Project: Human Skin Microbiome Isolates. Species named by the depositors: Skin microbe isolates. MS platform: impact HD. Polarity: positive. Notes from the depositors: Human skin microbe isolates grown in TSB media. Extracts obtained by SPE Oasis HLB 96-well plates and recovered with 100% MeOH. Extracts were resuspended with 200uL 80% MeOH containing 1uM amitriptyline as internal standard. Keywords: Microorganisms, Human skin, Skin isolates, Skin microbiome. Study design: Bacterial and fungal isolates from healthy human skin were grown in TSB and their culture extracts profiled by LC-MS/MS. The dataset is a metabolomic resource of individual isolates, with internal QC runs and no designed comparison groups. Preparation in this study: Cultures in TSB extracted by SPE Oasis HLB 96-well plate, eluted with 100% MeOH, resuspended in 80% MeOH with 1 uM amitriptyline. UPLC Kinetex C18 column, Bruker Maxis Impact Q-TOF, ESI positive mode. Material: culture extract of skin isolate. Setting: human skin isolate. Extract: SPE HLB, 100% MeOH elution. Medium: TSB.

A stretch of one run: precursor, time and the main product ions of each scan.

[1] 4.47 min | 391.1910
ProductMz	Relative
130.9761	93
148.9895	78
167.0012	78
197.1061	74
211.0616	170
227.0597	57
318.1182	81
335.1298	102
359.1588	332
360.1648	103
374.1842	533
375.1869	137
389.2109	192
391.1944	999

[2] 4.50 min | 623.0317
ProductMz	Relative
289.9305	81
331.9436	122
351.9510	91
393.9639	232
413.9715	161
415.9658	130
455.9828	212
457.9786	79
475.9890	243
477.9857	389
540.0038	999
541.0059	106
558.0146	316
623.0313	883

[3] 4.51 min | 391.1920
ProductMz	Relative
81.0381	277
110.0418	357
120.0524	707
125.0370	311
130.9768	392
148.9859	745
167.0034	381
211.0561	269
374.1803	999
389.2103	719

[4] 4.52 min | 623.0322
ProductMz	Relative
289.9324	75
331.9438	121
351.9503	99
393.9638	217
413.9712	153
415.9664	135
455.9827	207
457.9788	70
475.9896	248
477.9854	371
540.0043	999
541.0064	93
558.0156	328
623.0316	886

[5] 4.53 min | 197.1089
ProductMz	Relative
70.0295	569
72.0455	145
98.0298	553
100.0457	189
124.0845	426
125.0449	49
125.0884	51
126.0510	51
153.0425	146
154.0494	999
155.0561	91
169.1124	366
180.0830	47
197.1087	285

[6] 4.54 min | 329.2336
ProductMz	Relative
73.9890	108
81.0363	109
87.0225	327
88.0066	195
95.0541	151
97.0706	78
109.0716	207
116.0059	239
123.0893	141
133.0346	999
179.1581	86
214.1989	778
215.2011	104
312.2056	105

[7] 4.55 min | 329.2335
ProductMz	Relative
73.9887	107
81.0367	91
87.0226	450
88.0065	216
95.0540	198
97.0695	87
98.9766	83
109.0718	225
116.0057	312
123.0887	130
133.0344	999
214.1985	735
215.2025	85
312.2056	85

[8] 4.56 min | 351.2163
ProductMz	Relative
130.9739	77
137.9906	112
148.9880	54
155.0186	999
156.0198	62
177.0667	44
323.1898	64
334.1874	192
335.1912	47
341.2037	90
342.2100	68
349.1883	52
349.2261	57
351.2151	577

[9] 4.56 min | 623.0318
ProductMz	Relative
289.9308	49
331.9439	101
351.9503	80
393.9638	207
413.9705	130
415.9659	127
455.9827	186
457.9779	56
475.9902	206
477.9854	350
540.0040	999
541.0051	98
558.0146	281
623.0322	923

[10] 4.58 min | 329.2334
ProductMz	Relative
73.9887	119
81.0362	95
87.0221	394
88.0065	206
95.0537	215
97.0698	85
97.9919	80
98.9762	78
109.0716	246
116.0055	265
123.0888	156
133.0347	999
214.1986	751
215.2015	79

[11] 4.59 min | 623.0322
ProductMz	Relative
289.9297	53
331.9441	104
351.9515	90
393.9627	233
413.9697	132
415.9670	132
455.9822	199
457.9788	62
475.9897	217
477.9854	395
540.0036	999
541.0073	86
558.0153	329
623.0313	989

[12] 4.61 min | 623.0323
ProductMz	Relative
289.9303	65
331.9430	117
351.9510	76
393.9640	204
413.9711	130
415.9655	112
455.9821	173
457.9803	53
475.9905	215
477.9853	359
540.0040	999
541.0067	86
558.0135	293
623.0319	961

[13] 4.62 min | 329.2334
ProductMz	Relative
133.0335	106
140.0251	56
167.0382	471
168.0413	520
185.0501	919
186.0533	999
195.0365	89
196.0392	107
213.0481	222
214.0508	277
214.1977	67
280.1301	104
281.1333	618
327.1404	58

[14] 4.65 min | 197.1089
ProductMz	Relative
70.0295	507
72.0458	184
95.0168	131
98.0285	738
100.0463	100
124.0843	506
126.0509	93
141.1116	172
153.0428	166
154.0502	999
155.0549	84
169.1098	433
195.0913	91
197.1097	516

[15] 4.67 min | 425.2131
ProductMz	Relative
130.9741	121
148.9872	77
167.0376	93
185.0502	243
186.0523	48
195.0348	50
213.0476	172
214.0498	32
248.1033	100
266.1146	999
267.1172	197
280.1317	172
281.1338	50
294.1105	45

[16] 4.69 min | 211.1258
ProductMz	Relative
70.0301	557
86.0636	262
98.0288	513
111.9988	101
114.0633	237
127.0580	119
138.1019	770
148.9867	95
153.0430	267
154.0502	999
155.0565	103
155.1301	163
183.1283	274
211.1252	629

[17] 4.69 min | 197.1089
ProductMz	Relative
70.0298	455
71.0322	75
72.0455	284
98.0290	810
100.0469	121
119.0208	67
124.0845	406
125.0434	85
141.1145	105
152.0828	103
153.0432	160
154.0505	999
169.1100	226
197.1093	430

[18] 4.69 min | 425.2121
ProductMz	Relative
98.9438	54
112.9625	50
130.9745	329
148.9877	378
166.9979	94
167.0383	104
185.0502	323
195.0364	68
213.0469	241
248.1050	65
266.1146	999
267.1176	179
280.1329	360
281.1339	58

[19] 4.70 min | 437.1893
ProductMz	Relative
70.0300	43
84.0467	29
110.0409	86
130.9749	44
148.9862	43
187.0101	27
233.1188	28
268.2541	29
303.1079	94
304.1131	41
326.1971	38
397.1672	40
435.2710	69
437.1870	999

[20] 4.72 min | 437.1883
ProductMz	Relative
70.0286	36
107.0547	31
110.0416	66
129.0749	75
148.9877	35
149.1068	31
189.1456	45
201.1405	35
203.1618	89
303.1078	103
326.1976	71
397.1741	44
435.2724	73
437.1878	999

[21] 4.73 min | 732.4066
ProductMz	Relative
86.0645	43
115.0595	54
130.9747	155
148.9874	56
167.0018	51
226.0986	59
226.1366	47
244.1120	57
377.0089	107
437.1850	88
622.0323	205
644.0073	999
645.0099	83
729.4515	47

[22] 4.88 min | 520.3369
ProductMz	Relative
86.0628	50
104.0763	210
124.9736	75
130.9746	59
148.9935	21
184.0527	999
185.0555	26
258.0921	22
337.2666	27
502.3275	57
520.3367	127

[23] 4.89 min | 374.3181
ProductMz	Relative
100.9591	33
103.0240	28
130.9743	170
148.9875	199
176.9842	30
184.9692	36
187.0060	29
223.0301	91
224.0382	29
255.2168	999
256.2191	115
257.2244	31
374.3222	43

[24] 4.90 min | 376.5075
ProductMz	Relative
120.0532	98
130.9744	597
148.9893	387
166.9552	53
167.0012	127
211.1263	79
223.0327	336
255.2166	999
256.2199	76
315.1367	53
318.2265	62
320.2469	81
374.3207	97

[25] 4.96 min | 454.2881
ProductMz	Relative
98.9529	25
130.9745	27
148.9892	24
154.9863	42
282.2657	200
283.2693	45
313.2627	999
314.2658	284

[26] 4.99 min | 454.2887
ProductMz	Relative
95.0550	49
98.9539	44
109.0698	38
110.0417	36
130.9736	80
148.9886	82
154.9883	41
166.9977	53
184.9693	44
223.0330	77
282.2640	251
283.2712	55
313.2612	999
314.2652	290

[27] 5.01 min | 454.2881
ProductMz	Relative
95.0533	87
98.9527	89
109.0727	57
130.9744	60
148.9884	95
154.9881	45
184.9658	38
223.0346	48
282.2654	218
313.2634	999
314.2663	297
315.2654	52
419.1781	50
437.1851	37

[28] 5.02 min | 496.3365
ProductMz	Relative
104.0763	236
105.0819	28
124.9721	87
136.0489	28
167.0016	25
184.0527	999
185.0548	82
313.2661	50
314.2615	25
419.1717	37
437.1973	27
475.1988	27
478.3314	33
496.3383	114

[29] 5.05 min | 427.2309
ProductMz	Relative
148.9892	43
167.0010	23
187.0045	22
216.1216	25
223.0327	29
317.1676	305
318.1718	63
320.1534	22
335.1789	999
336.1826	265
337.1895	31
353.1906	599
354.1964	145
355.1988	37

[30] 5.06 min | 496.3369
ProductMz	Relative
86.0645	95
104.0776	177
124.9737	99
130.9758	30
148.9845	35
184.0525	999
185.0594	108
313.2627	65
327.1861	43
335.1781	110
353.1945	59
475.2010	58
493.2812	62
496.3298	101

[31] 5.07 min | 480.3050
ProductMz	Relative
97.0687	59
121.0737	57
123.0895	47
135.0888	42
154.9859	57
216.0455	48
283.2516	243
308.2820	169
309.2862	58
313.2622	46
335.1828	90
339.2798	999
340.2834	350
341.2943	47

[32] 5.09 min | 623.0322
ProductMz	Relative
289.9301	64
331.9436	104
351.9504	75
393.9634	228
413.9706	137
415.9658	111
455.9824	182
457.9803	50
475.9900	207
477.9850	329
540.0042	999
541.0065	85
558.0146	274
623.0320	799

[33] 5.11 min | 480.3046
ProductMz	Relative
95.0537	72
109.0685	44
121.0738	57
129.0765	64
130.9793	60
133.0353	37
136.0942	40
148.9860	54
283.2510	106
308.2833	121
331.2038	42
339.2808	999
340.2827	323
341.2825	46

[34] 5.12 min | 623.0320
ProductMz	Relative
289.9308	81
331.9431	131
351.9503	89
393.9630	243
413.9700	153
415.9667	143
455.9824	236
457.9807	63
475.9900	250
477.9857	387
540.0034	999
541.0069	110
558.0154	331
623.0312	881

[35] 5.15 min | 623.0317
ProductMz	Relative
289.9323	75
331.9435	106
351.9509	99
393.9639	246
413.9709	164
415.9666	127
455.9827	200
457.9780	77
475.9896	227
477.9853	396
540.0035	999
541.0070	92
558.0153	321
623.0317	857

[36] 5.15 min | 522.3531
ProductMz	Relative
86.0640	56
104.0765	247
105.0800	32
124.9728	88
184.0523	999
185.0550	57
339.2803	42
504.3444	49
522.3510	111

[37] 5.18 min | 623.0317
ProductMz	Relative
289.9315	65
331.9433	115
351.9518	91
393.9638	234
413.9711	138
415.9662	138
455.9836	196
457.9786	67
475.9904	222
477.9856	375
540.0040	999
541.0066	90
558.0155	302
623.0318	849

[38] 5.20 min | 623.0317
ProductMz	Relative
289.9312	82
331.9434	137
351.9511	89
393.9636	264
413.9710	157
415.9665	124
455.9841	222
457.9788	66
475.9891	244
477.9858	417
540.0044	999
541.0070	88
558.0147	344
623.0320	919

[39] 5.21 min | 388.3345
ProductMz	Relative
70.0286	61
71.0507	24
88.0432	41
114.0621	125
129.0742	28
130.9757	46
132.0754	660
133.0804	70
150.0865	64
176.9857	31
283.2505	999
284.2527	231
361.1537	26
388.3322	96

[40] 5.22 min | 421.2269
ProductMz	Relative
98.9458	196
110.0414	252
112.9635	163
130.9750	999
146.9576	391
148.9871	627
156.0541	172
167.0008	327
211.1240	201
221.0346	178
321.1323	685
322.1393	191
419.1795	407
421.2259	962

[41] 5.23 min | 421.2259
ProductMz	Relative
70.0296	153
98.9420	143
110.0427	179
130.9755	812
146.9571	463
148.9864	454
156.0524	145
167.0023	157
211.1236	119
221.0379	309
321.1316	766
322.1367	158
419.1718	392
421.2262	999

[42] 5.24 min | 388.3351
ProductMz	Relative
70.0291	49
88.0419	48
114.0621	68
130.9760	122
132.0757	634
133.0815	46
150.0863	65
166.9976	48
176.9852	61
225.0265	50
283.2491	999
284.2537	283
285.2604	64
388.3338	146

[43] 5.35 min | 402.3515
ProductMz	Relative
140.0109	103
283.2506	999
284.2547	278
285.2585	24
297.2674	40
402.3516	34

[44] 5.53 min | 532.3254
ProductMz	Relative
70.0294	61
102.0625	101
155.0534	42
226.1431	43
229.1352	76
311.2834	999
312.2869	232
320.0970	51
352.2117	57
408.3346	60
532.3214	141

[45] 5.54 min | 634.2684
ProductMz	Relative
142.9133	74
204.0148	132
311.2830	999
312.2876	213
331.2016	53
368.3449	118
369.3475	46
449.1732	43
510.2871	245
511.2814	90
541.2272	45
634.2668	329

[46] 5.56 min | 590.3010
ProductMz	Relative
244.0718	24
311.2835	999
312.2884	270
313.2896	32
510.3377	52
547.2846	55

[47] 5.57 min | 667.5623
ProductMz	Relative
70.0295	74
115.0583	999
116.0414	129
159.0533	127
309.2767	71
311.2847	125
333.2836	74
351.2909	398
352.2783	433
353.2997	70
369.3022	374
370.3052	85
455.2035	119
667.5676	417

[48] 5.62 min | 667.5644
ProductMz	Relative
70.0284	67
115.0578	999
116.0413	91
159.0569	51
237.2065	53
238.2092	51
311.2825	96
333.2766	99
351.2921	480
352.2808	236
353.2769	127
369.3055	484
370.3067	79
667.5665	406

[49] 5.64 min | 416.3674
ProductMz	Relative
88.0436	29
114.0631	103
132.0756	804
133.0790	79
150.0880	105
283.2478	33
311.2834	999
312.2871	273
416.3676	266

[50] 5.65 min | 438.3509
ProductMz	Relative
114.0621	33
130.9742	31
132.0759	476
183.1273	59
211.1261	33
229.1396	44
395.1598	142
396.1636	58
438.3513	999

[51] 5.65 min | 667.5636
ProductMz	Relative
70.0293	207
115.0577	999
116.0426	305
176.0693	82
237.2029	114
333.2831	179
334.2849	89
351.2925	530
352.2907	479
369.3029	615
370.3040	89
387.3141	96
664.4758	147
667.5616	413

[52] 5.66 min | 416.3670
ProductMz	Relative
70.0303	25
88.0445	47
114.0621	126
119.0578	31
132.0756	711
133.0782	42
150.0872	69
311.2831	999
312.2867	248
416.3681	178

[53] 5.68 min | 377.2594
ProductMz	Relative
86.0260	193
91.0227	64
117.0413	229
119.0569	593
120.0613	72
129.0411	44
131.0594	137
143.0616	45
145.0769	999
146.0785	159
159.0936	519
160.0953	69
185.1129	63
249.1507	40

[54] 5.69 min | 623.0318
ProductMz	Relative
289.9312	64
331.9439	128
351.9509	97
353.9457	61
393.9632	239
413.9703	139
415.9659	124
455.9817	187
475.9886	226
477.9857	377
540.0037	999
541.0064	100
558.0157	320
623.0313	793

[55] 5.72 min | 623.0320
ProductMz	Relative
289.9322	71
331.9439	113
351.9504	92
393.9642	223
413.9707	145
415.9664	135
455.9836	198
457.9771	63
475.9899	217
477.9845	372
540.0037	999
541.0072	95
558.0148	319
623.0317	908

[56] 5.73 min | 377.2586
ProductMz	Relative
86.0264	164
91.0249	35
98.0311	39
117.0406	249
119.0576	633
120.0606	99
129.0440	39
131.0580	84
145.0759	999
146.0802	70
159.0929	413
160.0970	59
185.1127	59
377.2580	99

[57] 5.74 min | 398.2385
ProductMz	Relative
123.0525	33
204.0941	36
398.2374	999

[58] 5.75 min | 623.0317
ProductMz	Relative
289.9315	92
331.9438	107
351.9509	85
393.9628	247
413.9699	135
415.9666	140
455.9841	205
457.9785	57
475.9887	259
477.9848	418
540.0040	999
541.0064	86
558.0146	316
623.0316	908

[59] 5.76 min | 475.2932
ProductMz	Relative
174.9950	37
251.0309	920
252.0338	192
269.0428	33
307.0981	999
308.1026	187
309.0995	26
363.1636	605
364.1675	198
365.1757	37
419.2335	36
473.2880	28

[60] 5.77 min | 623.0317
ProductMz	Relative
289.9304	89
331.9449	138
351.9509	92
393.9626	252
413.9717	157
415.9662	152
455.9839	202
457.9783	70
475.9897	237
477.9848	396
540.0040	999
541.0074	112
558.0152	346
623.0327	882

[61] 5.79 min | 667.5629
ProductMz	Relative
115.0578	999
116.0420	193
133.0725	55
159.0568	95
237.2054	105
333.2772	98
334.2804	80
351.2905	497
352.2794	326
353.2833	93
369.3048	389
370.3063	122
387.3154	49
667.5649	385

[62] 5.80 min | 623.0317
ProductMz	Relative
289.9310	70
331.9440	141
351.9516	90
393.9641	254
413.9715	142
415.9666	139
455.9832	201
457.9777	64
475.9898	234
477.9860	399
540.0043	999
541.0057	94
558.0152	328
623.0327	828

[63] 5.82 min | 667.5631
ProductMz	Relative
70.0308	64
115.0581	999
116.0430	203
133.0716	53
141.0413	54
159.0513	90
237.2085	55
333.2793	138
351.2932	550
352.2816	237
353.2813	90
369.3022	452
370.3000	189
667.5645	479

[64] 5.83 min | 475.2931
ProductMz	Relative
147.0878	28
251.0314	952
252.0360	137
253.0372	20
269.0429	48
307.0973	999
308.1022	208
309.1019	21
325.1118	25
363.1636	723
364.1678	206
365.1678	24
419.2281	58
420.2335	30

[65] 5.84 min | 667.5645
ProductMz	Relative
70.0299	59
115.0580	999
116.0422	216
116.0602	83
133.0691	100
237.2018	94
333.2803	104
351.2918	625
352.2799	346
353.2768	61
369.3027	387
370.3042	122
387.3117	70
667.5664	369

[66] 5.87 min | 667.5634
ProductMz	Relative
70.0283	84
115.0581	999
116.0426	167
116.0602	58
133.0701	89
159.0529	67
237.2057	42
333.2779	79
351.2918	371
352.2797	292
369.3036	337
370.3043	86
387.3128	49
667.5609	219

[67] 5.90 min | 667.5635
ProductMz	Relative
70.0299	79
115.0578	999
116.0417	168
116.0618	80
133.0710	75
159.0528	82
333.2783	180
351.2915	505
352.2783	267
353.2801	74
369.3033	472
370.3025	120
387.3117	48
667.5637	415

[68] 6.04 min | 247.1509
ProductMz	Relative
103.0236	87
107.0308	55
120.0523	282
124.0598	999
125.0633	103
148.0632	273
153.0423	38
154.0471	89
165.0905	129

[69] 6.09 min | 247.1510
ProductMz	Relative
83.0273	56
98.0277	58
103.0234	103
107.0319	51
120.0520	140
121.0570	51
124.0594	999
148.0633	322
154.0511	405
165.0912	93
245.1127	59

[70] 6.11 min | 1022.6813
ProductMz	Relative
227.1574	188
328.1775	153
338.2232	278
441.2654	429
451.3150	183
469.3241	295
554.3527	150
582.4094	279
681.4769	157
685.4522	999
686.4542	349
909.5994	165
1004.6698	145
1022.6816	833

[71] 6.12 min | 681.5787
ProductMz	Relative
115.0578	999
116.0407	180
159.0529	85
184.0510	92
333.2791	114
349.2759	153
350.2803	94
351.2916	500
352.2802	277
367.2874	111
369.3045	380
483.2328	84
679.5504	85
681.5792	381

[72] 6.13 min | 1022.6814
ProductMz	Relative
227.1581	292
229.1017	210
328.1757	233
338.2218	243
342.1923	165
441.2671	430
451.3130	217
469.3239	382
554.3543	227
564.3994	176
582.4117	357
685.4503	999
686.4522	369
1022.6810	819

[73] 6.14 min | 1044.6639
ProductMz	Relative
931.5717	10
1044.6631	999

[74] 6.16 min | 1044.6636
ProductMz	Relative
707.4469	11
1044.6620	999

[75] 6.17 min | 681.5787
ProductMz	Relative
115.0578	999
116.0410	104
133.0728	87
159.0547	100
184.0558	102
333.2798	89
351.2918	654
352.2803	321
367.2900	90
369.3015	412
370.3071	148
387.3141	90
679.5667	112
681.5767	433

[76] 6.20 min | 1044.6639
ProductMz	Relative
707.4322	20
1044.6630	999

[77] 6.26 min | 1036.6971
ProductMz	Relative
227.1586	299
328.1771	201
342.1931	168
352.2407	223
370.2505	185
441.2655	386
465.3288	222
483.3392	283
554.3536	154
596.4254	321
685.4512	999
686.4540	351
923.6094	144
1036.6963	796

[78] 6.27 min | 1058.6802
ProductMz	Relative
707.4392	6
1058.6787	999

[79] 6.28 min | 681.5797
ProductMz	Relative
115.0580	999
116.0415	232
133.0706	93
159.0531	129
237.2040	60
333.2784	153
350.2576	61
351.2927	550
352.2784	240
369.3030	391
370.3051	150
387.3138	65
679.5598	126
681.5791	566

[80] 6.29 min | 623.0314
ProductMz	Relative
289.9307	71
331.9435	139
351.9505	86
393.9631	247
413.9699	142
415.9666	154
455.9822	231
457.9781	72
475.9898	236
477.9854	409
540.0042	999
541.0065	85
558.0145	319
623.0321	904

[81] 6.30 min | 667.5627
ProductMz	Relative
115.0578	999
116.0422	238
116.0599	72
141.0411	66
159.0544	108
237.2065	85
333.2790	153
351.2916	641
352.2785	323
353.2806	89
369.3028	490
370.3037	140
387.3180	63
667.5612	434

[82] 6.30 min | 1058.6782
ProductMz	Relative
707.4385	7
1058.6797	999

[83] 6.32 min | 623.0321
ProductMz	Relative
289.9292	59
331.9436	109
351.9511	96
393.9638	222
413.9713	166
415.9654	126
455.9829	192
457.9798	78
475.9895	234
477.9849	346
540.0036	999
541.0066	122
558.0148	336
623.0308	856

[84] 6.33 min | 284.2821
ProductMz	Relative
88.0422	78
91.0217	34
97.0685	35
102.0619	115
116.0793	27
282.2062	33
284.2823	999

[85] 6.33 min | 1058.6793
ProductMz	Relative
1058.6768	999

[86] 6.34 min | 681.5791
ProductMz	Relative
70.0299	91
115.0585	999
116.0426	214
133.0708	53
237.2056	66
333.2820	153
334.2857	52
349.2818	55
351.2896	565
352.2767	280
353.2879	78
369.3035	394
370.3052	100
681.5788	595

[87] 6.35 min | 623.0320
ProductMz	Relative
289.9314	70
290.9140	60
331.9436	146
351.9511	91
393.9640	258
413.9699	152
415.9680	149
455.9827	204
475.9897	243
477.9860	416
540.0037	999
541.0067	96
558.0145	312
623.0323	813

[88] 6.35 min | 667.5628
ProductMz	Relative
70.0287	83
115.0579	999
116.0422	196
116.0595	84
133.0707	104
237.2026	79
283.2482	83
333.2806	111
351.2916	668
352.2790	429
353.2804	103
369.3011	511
370.3073	169
667.5626	471

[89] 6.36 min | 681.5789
ProductMz	Relative
115.0578	999
116.0421	183
116.0609	109
133.0713	102
159.0527	95
237.2047	67
333.2776	172
351.2907	562
352.2799	242
353.2831	90
369.3023	444
370.3062	133
679.5593	65
681.5798	487

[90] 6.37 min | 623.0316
ProductMz	Relative
289.9319	72
331.9444	117
351.9514	84
393.9647	250
413.9703	161
415.9655	125
455.9821	201
457.9795	57
475.9891	225
477.9854	354
540.0036	999
541.0074	93
558.0147	319
623.0318	793

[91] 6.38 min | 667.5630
ProductMz	Relative
70.0289	83
115.0578	999
116.0414	106
133.0702	57
159.0538	76
237.2049	62
333.2801	124
351.2914	547
352.2780	395
353.2790	92
369.3029	475
370.3062	111
387.3147	77
667.5620	431
